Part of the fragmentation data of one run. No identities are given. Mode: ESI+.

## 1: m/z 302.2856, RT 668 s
89.116|1.1, 90.124|2.4, 104.133|12.5, 115.135|3.4, 129.133|2.8, 132.166|39.0, 141.150|3.4, 150.144|3.2, 155.160|4.8, 157.180|1.4, 158.206|2.2, 159.189|2.9, 173.155|11.3, 176.195|2.1, 183.180|20.7, 189.202|1.6, 201.206|100.0, 202.197|38.0, 207.206|3.3, 219.149|4.3, 220.217|3.5, 225.261|2.7, 228.262|9.5, 285.307|56.3

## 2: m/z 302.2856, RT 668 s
89.052|1.6, 90.069|2.3, 103.106|2.9, 104.096|12.9, 115.105|3.1, 127.122|1.6, 129.101|1.9, 131.119|6.2, 132.105|39.8, 141.131|3.3, 150.150|3.4, 155.124|4.4, 157.200|1.9, 158.164|3.3, 159.144|3.2, 173.132|13.0, 176.146|2.5, 183.164|20.8, 184.236|2.3, 201.158|100.0, 202.132|39.4, 207.203|2.1, 219.170|3.7, 220.162|4.8, 228.240|9.1, 240.289|2.9, 246.261|19.5, 285.244|38.6

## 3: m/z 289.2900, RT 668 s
85.110|2.2, 102.131|28.7, 103.119|1.2, 106.139|100.0, 107.104|5.0, 271.329|37.1

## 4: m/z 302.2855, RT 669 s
90.083|2.7, 103.113|8.1, 104.100|20.1, 115.074|3.9, 116.097|1.8, 129.085|2.1, 131.131|11.7, 132.117|53.6, 141.124|3.8, 150.130|5.5, 155.125|4.7, 157.136|2.0, 158.167|7.9, 159.132|3.4, 173.166|12.0, 176.192|5.8, 183.150|21.6, 184.217|1.4, 199.216|1.1, 201.171|100.0, 202.157|40.9, 207.165|1.1, 219.172|3.9, 220.216|4.6, 228.262|9.7, 246.267|18.3, 258.240|1.4, 285.288|23.2

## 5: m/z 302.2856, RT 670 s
75.084|1.9, 90.068|3.1, 99.096|2.0, 103.103|10.9, 104.097|26.0, 115.155|3.0, 116.139|2.1, 122.129|1.9, 129.125|2.8, 131.112|19.8, 132.113|85.8, 141.095|3.5, 150.102|5.7, 155.117|6.0, 158.141|13.0, 159.134|3.5, 173.124|13.3, 176.153|9.6, 183.155|21.7, 184.223|2.2, 201.173|100.0, 202.159|47.6, 219.199|3.0, 220.282|5.6, 228.197|10.4, 246.246|20.6, 258.306|2.1, 285.265|18.2

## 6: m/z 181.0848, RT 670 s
77.057|1.9, 79.051|6.4, 93.064|6.9, 107.139|6.3, 109.121|6.7, 111.150|3.6, 113.048|3.8, 117.152|1.2, 119.118|1.2, 121.130|9.4, 123.166|3.7, 127.036|2.5, 135.140|21.4, 136.131|2.7, 137.061|4.1, 139.046|48.9, 145.073|2.0, 149.015|9.5, 153.048|86.6, 154.036|3.6, 163.075|100.0, 164.043|3.7

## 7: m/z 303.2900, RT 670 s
115.156|3.4, 116.152|3.2, 129.159|2.1, 132.163|100.0, 133.109|8.6, 141.154|3.8, 150.141|8.2, 155.168|4.6, 157.191|1.7, 158.201|15.2, 159.189|4.8, 173.192|12.1, 176.184|12.4, 177.202|1.5, 183.199|17.5, 184.204|4.7, 201.190|79.6, 202.174|43.7, 203.157|4.7, 219.160|2.9, 220.198|4.0, 228.278|7.7, 229.290|1.4, 240.287|1.1, 246.300|13.6, 247.286|2.3

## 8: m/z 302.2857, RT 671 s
89.088|1.4, 90.092|3.7, 99.084|1.4, 103.113|12.8, 104.120|32.5, 122.104|1.7, 129.063|2.2, 131.122|25.0, 132.103|87.3, 133.018|1.3, 141.129|3.8, 150.125|8.0, 155.143|4.9, 157.147|1.9, 158.173|13.7, 170.191|2.6, 173.148|13.6, 176.160|12.6, 183.144|22.4, 201.169|100.0, 202.154|44.7, 219.248|4.0, 220.237|5.2, 228.247|7.7, 240.274|1.9, 246.283|14.7, 258.298|2.1, 285.255|14.7

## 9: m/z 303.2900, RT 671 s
89.119|1.2, 90.118|3.3, 122.158|2.4, 127.164|1.4, 132.157|100.0, 133.129|12.8, 141.169|2.9, 150.119|7.5, 155.151|3.2, 156.180|1.1, 157.159|1.2, 158.187|16.1, 159.172|5.1, 173.197|8.9, 174.178|2.8, 176.188|12.0, 177.173|2.3, 183.174|15.0, 184.173|5.3, 201.177|64.2, 202.163|42.5, 203.171|6.5, 219.191|2.4, 220.189|4.1, 228.253|5.9, 229.240|1.9, 246.291|11.5, 258.270|2.3

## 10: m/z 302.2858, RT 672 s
75.086|1.1, 101.133|1.4, 103.103|15.1, 104.085|34.2, 115.060|3.3, 122.109|1.7, 129.090|2.1, 131.103|24.2, 132.121|97.9, 141.155|3.7, 150.085|7.0, 155.113|5.2, 157.157|1.7, 158.118|15.0, 159.141|3.1, 173.141|12.9, 176.122|12.3, 183.151|20.1, 184.143|3.2, 201.160|100.0, 202.121|44.8, 207.177|1.2, 219.145|4.3, 228.240|8.6, 246.256|18.8, 258.234|2.2, 285.235|16.1

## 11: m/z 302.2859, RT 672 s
90.089|3.9, 99.133|2.1, 101.138|1.5, 103.101|12.4, 104.098|34.0, 115.154|2.7, 116.112|3.4, 127.143|1.8, 129.091|2.4, 131.126|25.1, 132.106|94.2, 141.096|2.8, 150.133|9.6, 157.172|2.1, 158.163|14.8, 159.168|3.6, 173.128|13.5, 176.182|10.2, 183.164|22.7, 184.183|2.4, 201.180|100.0, 202.159|43.8, 219.195|4.2, 220.198|5.2, 228.267|8.7, 246.252|18.6, 285.266|16.5

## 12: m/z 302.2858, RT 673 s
75.095|1.5, 99.123|1.4, 101.135|1.4, 103.103|11.4, 104.097|30.6, 111.085|1.3, 115.081|2.7, 116.114|2.7, 131.108|22.1, 132.093|87.0, 150.112|8.9, 155.171|4.3, 157.155|1.5, 158.111|12.8, 159.108|3.1, 170.165|2.8, 173.122|12.8, 176.156|12.4, 183.136|17.7, 201.153|100.0, 202.128|41.0, 219.265|3.0, 220.280|4.4, 228.252|8.5, 240.250|1.6, 246.306|17.6, 258.286|2.2, 285.258|18.5

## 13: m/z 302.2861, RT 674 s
89.122|1.4, 103.131|11.2, 104.115|30.6, 111.141|1.3, 116.136|2.3, 122.067|2.3, 127.150|2.1, 129.158|2.5, 130.168|1.2, 132.127|96.6, 150.156|7.8, 155.183|4.8, 157.158|1.8, 158.191|15.9, 159.205|3.0, 173.158|12.3, 176.166|11.9, 183.185|21.7, 201.171|100.0, 202.160|46.2, 219.262|3.4, 228.252|9.8, 240.277|1.3, 246.265|16.7, 285.307|14.3

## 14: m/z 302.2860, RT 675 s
97.120|1.3, 101.120|1.4, 103.133|11.8, 104.117|33.1, 113.145|1.1, 115.109|3.4, 116.148|2.0, 122.052|2.3, 131.147|24.6, 132.139|97.8, 141.140|3.7, 150.141|7.9, 157.163|1.3, 158.188|13.8, 159.196|2.9, 170.220|2.6, 173.160|12.3, 176.167|9.6, 183.178|22.5, 184.172|2.1, 201.190|100.0, 202.173|45.7, 219.237|3.3, 220.224|4.6, 246.303|19.5, 285.291|13.5

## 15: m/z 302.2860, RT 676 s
89.068|1.5, 90.063|4.0, 103.107|13.6, 104.108|33.5, 115.157|2.3, 116.113|2.7, 127.147|1.9, 131.130|24.4, 132.122|97.0, 141.123|3.7, 150.105|9.4, 155.146|5.9, 157.115|1.5, 158.144|17.8, 159.146|3.4, 173.148|12.3, 176.189|14.3, 183.159|22.8, 184.166|2.7, 201.171|100.0, 202.143|43.1, 214.209|1.5, 219.145|3.6, 220.217|3.8, 228.258|10.4, 246.259|18.4, 258.315|2.7, 285.276|8.5

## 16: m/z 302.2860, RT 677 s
75.037|1.7, 90.042|4.4, 99.107|1.9, 103.089|12.6, 104.106|32.7, 116.131|3.2, 129.081|2.5, 130.154|1.4, 131.087|25.1, 132.106|100.0, 141.130|3.4, 150.135|8.2, 155.107|4.2, 157.149|1.6, 158.175|16.4, 159.206|3.6, 170.219|3.7, 173.137|11.6, 176.153|13.1, 183.162|20.0, 184.166|3.0, 201.137|83.1, 202.132|43.2, 219.127|2.8, 220.182|4.0, 228.245|9.9, 246.249|15.2, 258.226|3.9

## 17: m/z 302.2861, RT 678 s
75.091|1.6, 89.114|1.3, 90.087|3.3, 97.088|1.3, 103.130|15.1, 104.108|34.6, 115.156|3.0, 116.149|4.2, 122.123|2.4, 130.165|1.8, 131.116|27.7, 132.113|100.0, 150.150|9.9, 155.189|4.6, 157.187|2.1, 158.164|18.2, 159.189|2.7, 173.132|11.9, 176.178|13.3, 183.180|18.7, 201.178|83.2, 202.186|38.8, 214.232|1.8, 219.188|3.2, 220.251|3.6, 246.294|15.2, 258.274|4.7, 285.317|4.1

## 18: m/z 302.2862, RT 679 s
75.106|1.9, 90.041|3.5, 103.059|12.7, 104.090|34.1, 115.075|2.1, 116.114|2.0, 122.141|1.9, 131.088|26.1, 132.093|100.0, 141.124|2.6, 150.092|9.0, 155.157|3.8, 158.137|15.6, 159.182|2.5, 170.190|3.0, 173.089|9.3, 176.150|11.6, 183.134|17.1, 201.131|78.7, 202.137|40.3, 214.246|3.7, 219.061|2.7, 220.192|5.2, 228.248|8.7, 246.254|13.7, 258.250|5.7, 284.323|15.6, 285.282|4.8

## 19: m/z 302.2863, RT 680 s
89.113|2.4, 103.097|14.9, 104.076|34.8, 115.147|3.1, 116.151|3.1, 129.126|2.8, 131.121|27.7, 132.106|100.0, 141.160|3.4, 150.177|9.3, 155.118|4.5, 157.108|2.9, 158.156|18.5, 159.120|3.9, 173.136|11.2, 176.112|11.9, 183.160|22.2, 201.161|88.5, 202.157|45.6, 214.230|4.8, 219.206|3.0, 220.211|4.1, 228.256|10.7, 246.256|13.2, 257.271|2.3, 258.300|6.3, 284.353|19.2, 285.287|5.9

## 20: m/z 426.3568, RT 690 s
139.172|4.6, 144.150|5.3, 149.179|8.4, 153.170|5.9, 157.100|11.3, 163.196|8.8, 167.215|7.4, 177.204|7.6, 181.198|6.5, 191.237|6.5, 195.211|7.6, 199.165|3.5, 205.250|2.3, 209.236|7.1, 213.153|3.4, 227.235|10.4, 241.235|17.1, 255.282|25.3, 269.274|29.7, 283.307|33.3, 297.333|32.4, 311.371|26.8, 325.392|9.8, 367.387|100.0, 381.341|3.4, 394.455|3.8, 408.428|8.1, 417.197|2.7

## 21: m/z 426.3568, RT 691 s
135.102|5.4, 144.103|4.4, 149.126|6.8, 153.120|4.3, 157.056|9.8, 163.147|8.4, 167.151|7.8, 177.157|7.5, 181.184|7.0, 191.159|6.3, 195.168|8.0, 209.221|5.9, 213.125|3.9, 227.160|9.4, 241.178|14.6, 247.271|31.2, 255.216|24.6, 265.312|43.2, 269.230|29.9, 283.250|32.8, 297.302|26.2, 311.331|27.4, 325.322|7.9, 358.409|13.7, 367.326|100.0, 394.453|3.6, 399.114|3.2, 408.336|8.1

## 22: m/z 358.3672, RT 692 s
106.137|58.2, 162.151|3.9, 167.131|2.5, 185.199|3.7, 190.220|3.7, 193.205|4.4, 197.249|2.6, 221.274|6.0, 230.278|2.7, 243.305|3.4, 262.293|2.9, 270.334|4.6, 276.340|2.9, 280.312|5.1, 298.371|4.6, 299.256|9.7, 302.300|3.2, 313.293|11.5, 315.364|9.0, 326.218|11.3, 327.299|7.0, 328.220|3.1, 329.182|4.8, 330.264|6.3, 331.247|3.1, 339.694|26.8, 341.361|100.0, 342.279|3.9

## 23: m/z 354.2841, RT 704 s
103.108|100.0, 119.084|1.4, 163.172|1.3, 175.146|82.4, 337.240|24.4

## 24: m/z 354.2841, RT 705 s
103.134|100.0, 163.172|1.8, 175.093|83.7, 337.302|20.7

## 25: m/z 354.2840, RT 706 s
103.138|100.0, 163.155|1.6, 175.116|83.2, 337.221|26.4

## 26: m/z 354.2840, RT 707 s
103.083|100.0, 119.117|1.6, 163.109|1.5, 175.094|83.2, 335.295|1.0, 337.207|25.9

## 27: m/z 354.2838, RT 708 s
103.124|100.0, 163.134|1.3, 175.098|87.4, 309.376|1.1, 337.344|22.2

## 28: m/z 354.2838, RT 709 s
103.104|100.0, 119.097|1.1, 163.058|1.4, 175.096|89.3, 337.327|22.1

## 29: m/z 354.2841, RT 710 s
103.128|100.0, 163.147|1.5, 175.107|84.9, 322.289|1.1, 337.330|20.6

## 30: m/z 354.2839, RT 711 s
103.093|100.0, 119.090|1.5, 163.108|1.5, 175.088|87.0, 311.246|1.1, 337.310|21.4

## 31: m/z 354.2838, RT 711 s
103.090|100.0, 119.134|1.5, 163.181|1.4, 175.115|89.0, 309.310|1.0, 322.078|1.6, 337.193|25.8

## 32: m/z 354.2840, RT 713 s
103.128|100.0, 119.151|1.6, 163.132|1.2, 175.111|88.1, 308.297|1.2, 309.299|1.5, 310.262|1.3, 311.389|1.1, 322.265|1.3, 337.337|21.3

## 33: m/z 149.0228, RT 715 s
81.083|3.5, 85.042|3.4, 116.091|2.6, 117.007|100.0, 119.021|18.7, 121.006|77.5, 126.167|1.0, 129.063|3.3, 131.076|5.6, 132.112|4.8, 134.026|1.8, 140.865|2.5, 145.136|1.3

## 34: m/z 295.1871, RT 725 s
169.188|1.9, 183.037|35.2, 185.117|2.2, 193.193|1.6, 218.945|3.6, 221.263|2.0, 232.867|100.0, 233.826|1.9, 235.174|2.3, 238.235|3.8, 239.236|1.7, 241.243|2.0, 245.224|3.4, 249.165|3.9, 250.209|4.6, 251.097|9.2, 252.200|4.4, 254.159|3.8, 259.120|2.8, 262.261|4.3, 263.266|21.6, 264.199|9.8, 265.143|8.3, 267.241|5.8, 277.252|35.9, 279.137|4.9, 280.214|5.2, 281.238|1.6

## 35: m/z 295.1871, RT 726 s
167.205|1.4, 171.156|2.2, 179.174|2.6, 183.057|42.2, 197.209|1.6, 199.244|2.7, 219.041|2.4, 221.151|2.0, 225.228|2.2, 232.860|100.0, 233.928|4.5, 235.214|3.3, 237.180|3.4, 238.242|6.8, 244.822|1.8, 249.240|3.2, 250.155|3.1, 251.109|12.2, 252.176|3.9, 254.268|3.6, 264.190|7.5, 265.231|11.4, 266.326|4.0, 267.251|7.3, 277.334|29.1, 278.339|2.1, 279.298|5.5, 281.238|2.3

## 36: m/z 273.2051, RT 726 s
129.106|5.9, 143.084|78.4, 161.108|100.0, 199.182|1.8, 214.115|1.4, 215.200|4.2, 216.234|2.4, 217.264|1.2, 227.172|4.4, 228.180|4.5, 229.242|4.7, 230.244|4.0, 231.256|2.3, 241.167|19.4, 243.159|1.6, 244.259|1.1, 255.218|2.7, 264.704|1.4

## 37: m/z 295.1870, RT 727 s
161.209|1.6, 179.137|1.8, 183.119|34.7, 199.148|1.9, 218.846|4.1, 221.239|2.2, 232.915|100.0, 233.904|4.6, 235.158|2.3, 236.134|2.3, 237.129|3.7, 238.302|4.7, 239.243|1.5, 240.173|1.8, 249.266|2.8, 250.216|5.3, 251.055|5.9, 253.252|3.8, 254.236|2.5, 259.145|3.1, 263.230|18.7, 264.307|4.7, 265.162|11.2, 266.259|2.4, 267.250|3.7, 277.285|27.7, 279.293|4.1, 280.277|3.9

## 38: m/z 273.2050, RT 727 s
111.114|3.7, 129.094|6.6, 143.079|73.4, 161.084|100.0, 214.137|1.8, 215.137|3.6, 216.214|2.1, 217.041|1.3, 227.159|4.8, 228.186|5.2, 229.177|4.6, 230.257|5.6, 231.158|2.0, 241.135|15.6, 243.223|1.8, 245.134|1.8, 264.817|1.2

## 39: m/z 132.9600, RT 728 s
86.866|10.4, 88.086|2.7, 88.991|100.0, 90.047|2.8, 101.043|73.6, 105.125|4.6, 119.098|1.8

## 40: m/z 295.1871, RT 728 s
163.174|2.2, 169.208|2.1, 183.063|31.8, 199.115|2.3, 219.045|5.0, 221.232|2.3, 225.183|2.4, 232.887|100.0, 233.918|5.9, 235.171|3.0, 237.153|2.9, 238.261|5.5, 245.309|4.2, 249.261|3.6, 250.271|2.4, 251.105|7.8, 252.251|3.5, 254.298|3.1, 259.025|4.6, 263.278|21.0, 264.175|9.1, 265.203|15.5, 266.240|2.6, 267.265|8.7, 277.298|33.8, 278.338|2.4, 279.243|2.8, 280.210|6.9

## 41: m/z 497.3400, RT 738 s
258.301|2.2, 419.451|2.3, 479.505|100.0, 480.319|4.0

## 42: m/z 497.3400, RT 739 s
185.102|3.0, 478.652|100.0, 479.396|25.9, 480.075|1.2

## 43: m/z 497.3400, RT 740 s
184.130|24.9, 185.102|1.9, 478.653|100.0, 479.401|24.1, 480.076|1.1

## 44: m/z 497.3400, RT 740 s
184.109|100.0, 185.063|7.5, 258.165|1.7, 419.376|1.0, 479.383|62.4, 480.128|1.9

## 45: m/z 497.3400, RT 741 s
184.111|100.0, 185.086|7.7, 258.199|1.8, 479.417|85.9

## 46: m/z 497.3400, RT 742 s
185.081|2.9, 478.669|100.0, 479.414|37.3, 480.038|1.2

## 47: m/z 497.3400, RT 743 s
184.104|99.3, 185.092|8.1, 258.182|2.1, 479.359|100.0, 480.119|2.2

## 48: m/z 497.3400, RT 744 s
184.119|30.4, 185.090|2.4, 478.655|100.0, 479.426|26.3

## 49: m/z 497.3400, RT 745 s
184.104|31.6, 185.074|2.4, 478.672|100.0, 479.396|26.1, 480.050|1.1

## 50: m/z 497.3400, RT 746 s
184.094|100.0, 185.064|8.1, 258.180|2.0, 419.310|1.1, 479.374|77.8, 479.983|4.5

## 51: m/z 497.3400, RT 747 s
184.093|100.0, 185.052|8.0, 258.153|2.0, 479.338|84.9, 480.001|4.1

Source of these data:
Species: Homo sapiens
Acquired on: LTQ Orbitrap Velos (Thermo Scientific)
Study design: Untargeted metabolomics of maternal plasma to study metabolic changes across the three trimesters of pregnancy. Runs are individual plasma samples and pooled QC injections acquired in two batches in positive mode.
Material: maternal plasma
Title: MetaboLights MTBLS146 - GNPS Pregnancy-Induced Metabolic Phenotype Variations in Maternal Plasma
